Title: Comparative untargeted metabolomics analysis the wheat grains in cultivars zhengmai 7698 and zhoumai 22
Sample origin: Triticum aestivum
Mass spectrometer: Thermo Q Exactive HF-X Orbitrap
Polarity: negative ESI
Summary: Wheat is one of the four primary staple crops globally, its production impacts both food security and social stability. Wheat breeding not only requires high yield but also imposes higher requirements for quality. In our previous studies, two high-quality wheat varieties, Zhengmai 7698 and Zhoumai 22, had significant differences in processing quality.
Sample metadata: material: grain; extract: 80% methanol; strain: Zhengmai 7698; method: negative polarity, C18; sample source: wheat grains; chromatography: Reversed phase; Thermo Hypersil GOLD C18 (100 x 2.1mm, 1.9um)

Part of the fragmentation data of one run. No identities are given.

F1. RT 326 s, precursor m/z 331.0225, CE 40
**over 25%** 213.9975 213.9711 99.0440 163.0170 207.0093 143.0119 187.0030 227.0167 178.9948 159.0071 206.9890 128.9964 229.0114 300.1042 267.0305 166.9959 202.9952 285.0781

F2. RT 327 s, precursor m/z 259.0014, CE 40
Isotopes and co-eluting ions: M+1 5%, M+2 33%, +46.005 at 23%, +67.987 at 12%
**over 25%** 154.9918 174.9983 259.0034 179.0707
**up to 25%** 195.0080 164.0473 238.9951 218.9903 190.9935 192.9884 215.0822 59.0128 145.0096 128.0354 185.0837 215.0155 182.9892 130.0875

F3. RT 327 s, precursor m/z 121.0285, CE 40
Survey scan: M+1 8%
**over 25%** 121.0285
**up to 25%** 62.3435 91.4314 115.0051

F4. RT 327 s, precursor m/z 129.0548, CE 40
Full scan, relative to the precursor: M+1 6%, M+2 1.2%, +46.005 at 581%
**over 25%** 61.9949 58.6630 62.3441 77.8618

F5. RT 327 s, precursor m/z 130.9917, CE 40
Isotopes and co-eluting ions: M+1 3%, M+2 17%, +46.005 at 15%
**over 25%** 69.9497 126.0266 69.9542 79.0338 128.9550 65.9474 114.9546 120.0075 102.9572 72.0370 115.9570 130.9926 75.0031 99.8731 69.0606 96.9276 87.0054 110.8775

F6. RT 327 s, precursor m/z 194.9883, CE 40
**over 25%** 136.0156 130.9916
**up to 25%** 151.0392 194.9870 150.0314 180.0059 165.0549 175.0005 166.9918 180.0421 154.9935 128.9948 126.9992 108.0205 147.0056 116.9946 165.0191

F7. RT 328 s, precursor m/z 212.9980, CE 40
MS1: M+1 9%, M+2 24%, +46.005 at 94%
**over 25%** 212.9973
**up to 25%** 164.9960 192.9935 144.9915 172.9869 145.0092 116.9946 128.9946 193.0111 173.0044 125.0010 149.0031 104.9946 169.0860 94.9928 108.9907 152.9988 145.0513

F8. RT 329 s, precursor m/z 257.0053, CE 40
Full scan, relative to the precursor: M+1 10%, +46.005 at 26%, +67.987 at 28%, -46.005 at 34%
**over 25%** 257.0066 102.9990 193.0090 173.0027 152.9975 236.9982 216.9912
**up to 25%** 143.0115 132.9897 188.9986 123.0052 92.9944 217.9022 104.9946 128.9957 142.9917 213.0183 140.9966

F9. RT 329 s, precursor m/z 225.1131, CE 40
**over 25%** 59.0126 225.1157 204.9912 128.9954 92.9945
**up to 25%** 140.9957 176.9963 180.0419 156.9897 195.0653 208.9758 165.0177 210.0531 209.9983 184.9871 195.0299 164.9982 142.9917

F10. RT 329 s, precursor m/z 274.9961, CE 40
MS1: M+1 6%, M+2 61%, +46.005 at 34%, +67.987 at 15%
**over 25%** 213.8964 274.9988 128.9957 170.9891 140.9956 120.9897 231.0065 92.9947 130.9914 142.9921 206.9897 254.9917 190.9944 211.0000
**up to 25%** 214.9981 178.9950 166.9956 78.9996

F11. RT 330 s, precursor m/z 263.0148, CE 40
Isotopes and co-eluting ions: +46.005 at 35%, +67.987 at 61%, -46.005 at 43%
**over 25%** 242.9910 194.9892 222.9802 243.0143 223.0033 128.9949 202.9944 166.9937 179.0140 135.0048 159.0052 214.9959 155.0130 116.9960 68.9950 156.9913 178.9943 195.0077

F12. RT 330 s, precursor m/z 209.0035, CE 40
**over 25%** 92.9946 209.0064 145.0074 188.9990
**up to 25%** 142.9917 125.0010 150.0315 140.9949 104.9946 180.9916 161.0034 168.9929 118.9916 160.9865 194.0236 165.0933 188.9807 189.0172

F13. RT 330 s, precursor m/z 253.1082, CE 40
**over 25%** 253.1082 232.9827 165.0911 116.9946 204.9923
**up to 25%** 147.0805 149.0963 212.9984 166.9917 169.0101 92.9947 233.0087 128.9951 164.9983 192.9937 191.1067 111.0055 185.0050

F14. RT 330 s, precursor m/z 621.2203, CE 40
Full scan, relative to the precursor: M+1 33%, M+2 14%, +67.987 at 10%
**over 25%** 213.9798 300.9882
**up to 25%** 417.1608 181.0515 214.0047 372.3065 558.4559 205.0879 316.7765 122.9187 129.1084 59.0491 101.0617

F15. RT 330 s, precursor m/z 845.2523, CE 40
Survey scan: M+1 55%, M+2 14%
**over 25%** 214.2318 190.0268 205.0493 300.9882
**up to 25%** 175.0049 149.0244 288.2672 191.0358 65.9554

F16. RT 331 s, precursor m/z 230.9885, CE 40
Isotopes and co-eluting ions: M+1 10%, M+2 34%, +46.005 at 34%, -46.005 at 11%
**over 25%** 230.9910 182.9871 116.9947
**up to 25%** 210.9840 211.0027 154.9921 190.9960 144.9896 147.0055 163.0021 166.9939 128.9961 170.9903 142.9932 171.0077 191.0144 211.0215 127.0004

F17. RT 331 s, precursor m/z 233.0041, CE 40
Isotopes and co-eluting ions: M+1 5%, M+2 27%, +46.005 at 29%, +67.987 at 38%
**over 25%** 233.0068 212.9977
**up to 25%** 116.9946 192.9915 164.9964 166.9919 172.9851 204.9891 144.9899 165.0177 185.0037 149.0014 128.9950 121.0283 169.0101 145.0091 92.9954 190.0289

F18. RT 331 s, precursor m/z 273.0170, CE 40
**over 25%** 169.0078 92.9945 232.9874 149.0013 128.9951 208.9865 142.9935 189.0170 252.9944 204.9924 233.0099 253.0192
**up to 25%** 116.9961 213.0006 166.9939 185.0048 228.9930 140.9970

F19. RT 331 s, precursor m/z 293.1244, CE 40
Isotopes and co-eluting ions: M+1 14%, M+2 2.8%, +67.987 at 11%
**over 25%** 293.1245 131.0703 59.0126
**up to 25%** 89.0233 71.0127 101.0233 85.0647 119.0339 113.0234 216.2651 225.1138 113.0596 85.0291 173.0833 115.0765 127.0766 225.0783 252.9932

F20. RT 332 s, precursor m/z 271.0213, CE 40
**over 25%** 147.0054 204.9887 167.0135 230.9903 202.9951 203.0816 116.9945 207.0247 128.9953 214.7646 187.0203 250.9939 182.9891 92.9945 256.0742 166.9945 183.0090 187.0011

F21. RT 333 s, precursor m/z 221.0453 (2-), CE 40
**over 25%** 162.0313 221.0444 154.9916
**up to 25%** 177.0547 180.9902 200.9963 206.0215 192.9891 104.9945 213.8809 137.0012 152.9951 181.0095 173.0013 157.0076 132.9899 116.9949 160.9845

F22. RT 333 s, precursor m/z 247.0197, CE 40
**over 25%** 178.9922 179.0314 206.9896 226.9965 199.0012 111.0804 187.0009 207.0092 173.0813 140.9945 227.0162 99.0038
**up to 25%** 119.0101 116.9946 198.9830 163.0021 159.0075 153.0523

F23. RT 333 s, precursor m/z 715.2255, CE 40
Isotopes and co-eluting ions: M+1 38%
**over 25%** 341.0933 301.0009 197.0470 300.9640 175.0777 311.0817 160.0528 159.0464
**up to 25%** 458.6883 158.2075 337.7288 183.8289 507.8366

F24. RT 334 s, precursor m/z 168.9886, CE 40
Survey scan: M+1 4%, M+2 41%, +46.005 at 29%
**over 25%** 168.9907 128.9947
**up to 25%** 149.0027 92.9946 148.9864 120.9896 140.9957 119.0103 68.9946 121.0084 125.0964 99.0051 129.0161 104.9956 118.9937 97.0656 97.0290 149.0418

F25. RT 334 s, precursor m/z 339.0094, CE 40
**over 25%** 339.0111 166.9923 194.9893 271.1585 128.9970 214.9960 299.0002 235.0038 116.9958 275.0199 171.0070 255.0110 193.0517 204.9917 146.9876 295.1019 300.9993 151.0010

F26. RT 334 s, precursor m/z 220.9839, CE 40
**over 25%** 162.0314 220.9836
**up to 25%** 154.9917 177.0551 180.9909 206.0217 200.9967 192.9894 104.9946 134.0362 116.9949 137.0014 152.9953 173.0016 181.0097 201.0168 132.9897

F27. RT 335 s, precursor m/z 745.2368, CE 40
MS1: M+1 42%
**over 25%** 300.9870 341.0928 391.4328 273.2061 90.9814 68.0797

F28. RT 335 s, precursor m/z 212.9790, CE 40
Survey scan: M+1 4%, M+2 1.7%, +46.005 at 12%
**over 25%** 168.9886
**up to 25%** 192.9903 144.9898 164.9960 172.9846 116.9947 193.0093 173.0020 128.9951 142.9925 151.1120 152.9952 59.0128 129.0144 145.0082 149.0012 68.9943

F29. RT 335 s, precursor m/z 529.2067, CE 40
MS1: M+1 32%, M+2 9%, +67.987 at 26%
**over 25%** 253.1082 529.2054 209.1181 191.1071 165.0913 147.0806
**up to 25%** 173.0987 164.0859 139.0773 300.9767 59.0130 149.0971 57.0339 99.0448 81.0342 151.0766 109.0297 149.0607

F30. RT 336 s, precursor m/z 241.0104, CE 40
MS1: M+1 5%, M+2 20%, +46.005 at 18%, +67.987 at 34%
**over 25%** 241.0132 157.0075 137.0011 220.9864 154.9919 221.0062 200.9976 116.9946 180.9928 177.0160 192.9919
**up to 25%** 152.9955 173.0035 104.9945 164.9960 132.9909 144.9911 176.9976

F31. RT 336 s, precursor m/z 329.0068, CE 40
**over 25%** 329.0091 176.9970 225.0001 204.9917 161.0034 245.0080 240.9930 288.9958 283.1231 156.9920 268.9884 181.0107 308.9999 128.9964 299.0234
**up to 25%** 140.9966 314.0477 285.1283

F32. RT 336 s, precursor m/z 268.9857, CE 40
**over 25%** 268.9897
**up to 25%** 96.9589 116.9946 164.9961 154.9917 185.0027 182.9868 248.9824 144.9897 220.9831 205.0120 228.9940 249.0067 132.9898 92.9947 137.0009 108.9908 200.9993

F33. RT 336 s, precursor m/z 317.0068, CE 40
**over 25%** 112.9845
**up to 25%** 317.0067 212.9996 192.9930 164.9964 169.0071 116.9945 233.0066 180.9741 256.9877 144.9897 228.9893 297.0005 214.9940 232.9856 128.9953 166.9942 253.0133

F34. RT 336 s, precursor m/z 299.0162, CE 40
**over 25%** 194.9894 195.0093 175.0027 238.9957 166.9943 116.9949 214.9957 190.9927 128.9951 218.9879 170.9870 182.9895 151.0186 154.9940 215.0160 147.0071 278.9920 127.0005

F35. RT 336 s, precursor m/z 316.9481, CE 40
**over 25%** 112.9845
**up to 25%** 212.9999 164.9963 116.9948 169.0074 192.9931 180.9742 144.9899 297.0002 256.9878 232.9861 214.9935 233.0057 228.9905 166.9923 128.9954 92.9946 149.0012

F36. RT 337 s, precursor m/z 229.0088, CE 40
**over 25%** 229.0125 188.9967 209.0058 161.0033 140.9946 180.9926 92.9945 208.9866
**up to 25%** 181.0101 152.9960 142.9914 168.9920 116.9947 160.9867 132.9897 169.0116 94.9931 185.0036

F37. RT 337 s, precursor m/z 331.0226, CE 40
**over 25%** 214.9143 207.0093 178.9945 187.0007 226.9930 163.0169 214.9406 159.0070 227.0164 206.9891 290.9941 143.0122 128.9966 139.0011 166.9959 179.0136 111.0060 247.0022

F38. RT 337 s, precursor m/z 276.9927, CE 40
**over 25%** 192.9893 212.9961 276.9967 188.9967 216.9917 256.9883
**up to 25%** 236.9989 140.9950 228.9929 209.0060 257.0134 116.9949 168.9926 161.0040 164.9984 128.9974 146.9903 173.0040

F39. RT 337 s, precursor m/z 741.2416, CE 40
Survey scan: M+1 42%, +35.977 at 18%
**over 25%** 301.0021 190.0278 160.0539 176.0119 205.0524 198.9389 367.1068 307.8802 168.0046 209.9051 130.1359 710.0248

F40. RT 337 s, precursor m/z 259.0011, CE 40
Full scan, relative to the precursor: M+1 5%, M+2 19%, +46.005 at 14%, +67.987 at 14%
**over 25%** 154.9918 174.9983 259.0014 192.9892 238.9941 195.0053
**up to 25%** 218.9901 190.9948 214.7681 199.0034 142.9924 171.0076 116.9948 219.0098 191.0148 211.0005 146.9394 230.9898

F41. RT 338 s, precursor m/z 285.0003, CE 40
**over 25%** 216.9896 244.9875 264.9947 268.9428 178.9919 154.9916 216.8490 180.9926 220.9862 132.9897 128.9953 181.0099 146.9868 116.9948 92.9949 152.9957 224.9986 161.0034

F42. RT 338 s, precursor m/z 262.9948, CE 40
**over 25%** 262.9979 195.0635 194.9896 222.9846 242.9913 128.9950 166.9920 216.1484 214.9933 223.0036
**up to 25%** 243.0158 178.9947 156.9903 202.9966 159.0055 179.0142 116.9946 138.9988

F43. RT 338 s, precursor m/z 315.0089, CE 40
**over 25%** 315.0086 191.0145 171.0056
**up to 25%** 295.0048 230.9911 206.9863 234.9810 211.0179 178.9928 116.9946 274.9995 254.9919 182.9887 166.9924 226.9965 187.0014 151.0027 300.0684

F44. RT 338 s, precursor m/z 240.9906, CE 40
**over 25%** 220.9867 154.9919 157.0075 240.9935 137.0010 221.0063 200.9974 180.9931 177.0163 116.9947 192.9923 173.0037
**up to 25%** 104.9948 152.9954 181.0123 172.9867 92.9955 170.9895

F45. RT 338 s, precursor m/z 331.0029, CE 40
**over 25%** 195.0631 215.1795 178.9946 206.9895 207.0096 187.0028 159.0058 227.0149 226.9957 163.0183 290.9940 215.2054 194.9894 166.9957 140.9963 267.0297 139.0007 247.0024

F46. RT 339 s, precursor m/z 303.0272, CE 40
**over 25%** 284.9743
**up to 25%** 268.9432 216.9897 170.9887 282.9859 178.9945 92.9945 262.9951 166.9924 128.9955 154.9921 214.9959 199.0012 242.9912 254.9907 142.9914 132.9910 111.0059

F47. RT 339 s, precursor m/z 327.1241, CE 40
**over 25%** 327.1288 297.0773 312.1009
**up to 25%** 279.0662 309.1139 218.9866 294.0901 121.0284 146.9381 102.9474 266.9925 147.0444 259.0037 261.0597 183.0083 267.0712 154.9943 286.9998

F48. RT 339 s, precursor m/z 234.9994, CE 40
**over 25%** 214.9935 194.9875 235.0033 166.9922 128.9948 116.9947
**up to 25%** 206.9877 195.0081 187.0018 215.0123 175.0002 170.9891 68.9945 151.0186 178.9923 136.9862 140.9968 92.9956

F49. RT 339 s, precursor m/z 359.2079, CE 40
**over 25%** 359.2068
**up to 25%** 187.0000 171.1039 175.0989 215.1094 59.0131 171.0077 166.9950 206.9893 202.9954 250.9972 215.0681 207.0079 178.9945 211.0014 214.9958 73.0286 191.0130

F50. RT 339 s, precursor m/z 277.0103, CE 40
**over 25%** 192.9890
**up to 25%** 212.9961 256.9883 216.9910 188.9987 236.9986 228.9928 140.9946 216.9032 209.0059 168.9924 262.0484 164.9958 257.0125 247.0280 161.0039 116.9963 128.9969

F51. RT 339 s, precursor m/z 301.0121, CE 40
**over 25%** 197.0028 176.9964 282.9958 217.0120 128.9949 156.9901 280.9897 194.9871 149.0012 232.9828
**up to 25%** 169.0097 116.9951 260.9824 166.9924 215.7681 240.9903 204.9890 216.9910

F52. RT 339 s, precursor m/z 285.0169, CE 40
**over 25%** 216.9894 244.9873 264.9949 154.9917 220.9863 178.9923 268.9438 180.9926 128.9951 146.9867 224.9982 152.9976 132.9894 181.0099 161.0031 116.9947 92.9945 140.9946

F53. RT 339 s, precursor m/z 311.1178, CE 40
**over 25%** 311.1211 96.9589 174.9554 146.9603 201.1490 231.1598
**up to 25%** 290.9948 207.0099 202.9929 296.0708 178.9942 250.9971 252.0792 222.9840 281.0457 215.8433 206.9887 187.0026

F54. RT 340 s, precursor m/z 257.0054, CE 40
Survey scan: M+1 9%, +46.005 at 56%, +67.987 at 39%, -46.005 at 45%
**over 25%** 257.0082 102.9990 152.9959 236.9972 216.9935 173.0024 188.9970
**up to 25%** 123.0054 143.0116 193.0087 140.9950 125.0010 132.9899 104.9945 168.9920 161.0012 209.0055 217.0125

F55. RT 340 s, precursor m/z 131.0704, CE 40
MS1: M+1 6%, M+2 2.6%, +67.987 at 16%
**over 25%** 58.1914 66.7477

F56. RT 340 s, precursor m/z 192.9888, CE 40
**over 25%** 192.9892 134.0364
**up to 25%** 178.0265 149.0600 149.0963 172.9848 173.0023 144.9898 152.9959 132.9897 137.0237 117.0335 116.9948 164.9957 173.0211 104.9946 153.0145 121.0649

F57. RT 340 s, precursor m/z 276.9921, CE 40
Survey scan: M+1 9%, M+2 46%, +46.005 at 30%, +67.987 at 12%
**over 25%** 192.9889
**up to 25%** 276.9941 188.9967 212.9963 256.9878 216.9913 236.9984 228.9890 128.9957 140.9950 257.0125 262.0486 209.0027 168.9922 116.9946 164.9962 96.9594 247.0246

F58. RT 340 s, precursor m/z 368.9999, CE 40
**over 25%** 216.9884 244.9831 264.9893 295.0613 178.9926 325.1089 128.9965 285.0016 300.9893 310.0889 204.9925 92.9952 197.0046 176.9981
**up to 25%** 199.0004 247.0035 348.9982 170.9893

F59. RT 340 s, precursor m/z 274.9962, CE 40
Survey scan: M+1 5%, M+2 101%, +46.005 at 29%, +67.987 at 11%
**over 25%** 275.0001 161.0023 120.9897 140.9956 213.9860 231.0063 92.9946 254.9917 170.9890 206.9901
**up to 25%** 190.9957 211.0025 234.9847 178.9948 214.9935 142.9918 235.0049 128.9958

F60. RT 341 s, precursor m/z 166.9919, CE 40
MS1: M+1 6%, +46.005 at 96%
**over 25%** 116.9947 166.9923
**up to 25%** 152.0107 147.0055 99.0040 126.9993 108.0205 146.9867 119.0105 123.0444 139.0006 68.9943 138.9285 123.0804 92.9946 118.9935

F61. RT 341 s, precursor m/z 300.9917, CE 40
**over 25%** 286.0484 197.0027 285.0407 176.9961 128.9948 217.0116 269.0457 280.9893 282.9952
**up to 25%** 156.9896 243.0296 194.9874 166.9916 257.0459 232.9825 260.9826 149.0012 215.0344

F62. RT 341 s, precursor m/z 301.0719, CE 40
**over 25%** 301.0717 286.0485 285.0406
**up to 25%** 197.0027 269.0456 176.9963 128.9949 243.0300 257.0462 156.9900 217.0117 280.9892 232.9823 282.9957 215.8878 194.9873 215.0340 268.0388

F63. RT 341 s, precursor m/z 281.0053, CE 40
**over 25%** 240.9894 261.0029 232.9828 197.0026 176.9984 128.9947 116.9948 194.9874 166.9921 204.9890 200.9969 164.9978 192.9928 220.9872 212.9968 260.9798 144.9897 156.9895

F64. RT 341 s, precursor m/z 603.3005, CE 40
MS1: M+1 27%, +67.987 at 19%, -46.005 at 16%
**over 25%** 215.9579 535.3220 300.9961
**up to 25%** 57.0336 99.0442 331.8832

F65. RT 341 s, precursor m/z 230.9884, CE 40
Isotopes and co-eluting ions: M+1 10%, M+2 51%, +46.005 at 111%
**over 25%** 230.9908 182.9870 116.9946 210.9838
**up to 25%** 190.9946 211.0017 166.9919 154.9916 144.9895 163.0013 140.9952 183.0061 171.0075 191.0134 147.0057 142.9926 202.9946 161.0041

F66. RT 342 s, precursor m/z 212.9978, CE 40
**over 25%** 212.9999 192.9926 164.9960 168.9887
**up to 25%** 144.9897 193.0105 173.0036 172.9865 116.9947 152.9952 59.0125 128.9947 149.0011 142.9933 125.0014 185.0046 145.0099 137.0027

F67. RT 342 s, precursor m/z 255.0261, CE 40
**over 25%** 214.9958 194.9893 170.9871 166.9940 235.0019 151.0168 206.9896 128.9948 142.9916 178.9918 215.0150
**up to 25%** 186.9999 104.9948 92.9945 190.9951 140.9950 116.9944 195.0081

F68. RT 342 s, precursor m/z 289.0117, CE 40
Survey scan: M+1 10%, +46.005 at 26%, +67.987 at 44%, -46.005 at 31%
**over 25%** 135.0053 155.0118 248.9998 116.9945 200.9967 240.9883 164.9983 154.9916 225.0170 228.9900 185.0028 114.9989 182.9874 269.0120 268.9870 217.9214 205.0083 128.9955

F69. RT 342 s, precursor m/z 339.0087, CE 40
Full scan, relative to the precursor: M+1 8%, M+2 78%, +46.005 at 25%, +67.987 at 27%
**over 25%** 339.0090 214.9957 166.9939 194.9892 128.9953 234.9992 250.9966 187.0013 298.9990 278.9928 230.9899 321.0027 202.9951 116.9958 140.9972 301.0005
**up to 25%** 204.9917 92.9953

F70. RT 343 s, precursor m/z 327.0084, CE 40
**over 25%** 297.0775 218.9870 266.9927 312.1058 286.9988 279.0662 309.1148 190.9929 102.9477 146.9378 238.9926 283.1042 259.0021 294.0951 175.0007 246.9855 306.9887 194.9895

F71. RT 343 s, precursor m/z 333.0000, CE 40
**over 25%** 333.0035 209.0029 188.9965 229.0101 287.0541 140.9948 161.0013 249.0176
**up to 25%** 134.0363 312.9964 193.0500 216.9894 181.0084 292.9908 178.9942 200.0088 215.0326 168.9901

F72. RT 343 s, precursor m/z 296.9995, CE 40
**over 25%** 256.9879 228.9886 239.1286 216.9907 236.9971 276.9944 216.0764 188.9986 267.0656 282.0575 140.9948 116.9945 212.9999 137.0961 190.9927 257.0152 164.9966 192.9932

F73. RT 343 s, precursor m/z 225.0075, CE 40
**over 25%** 225.0086 208.9758 204.9893
**up to 25%** 176.9964 156.9899 74.9896 92.9953 150.9878 128.9948 184.9867 207.1020 185.0048 154.9918 181.1225 164.9983 59.0127 208.9543 68.9946

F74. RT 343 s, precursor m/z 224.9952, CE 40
**over 25%** 208.9758 204.9893
**up to 25%** 176.9962 156.9914 74.9895 150.9877 92.9952 128.9948 214.9001 184.9866 154.9921 185.0043 207.1025 164.9978 59.0126 181.1230 68.9944 208.9539
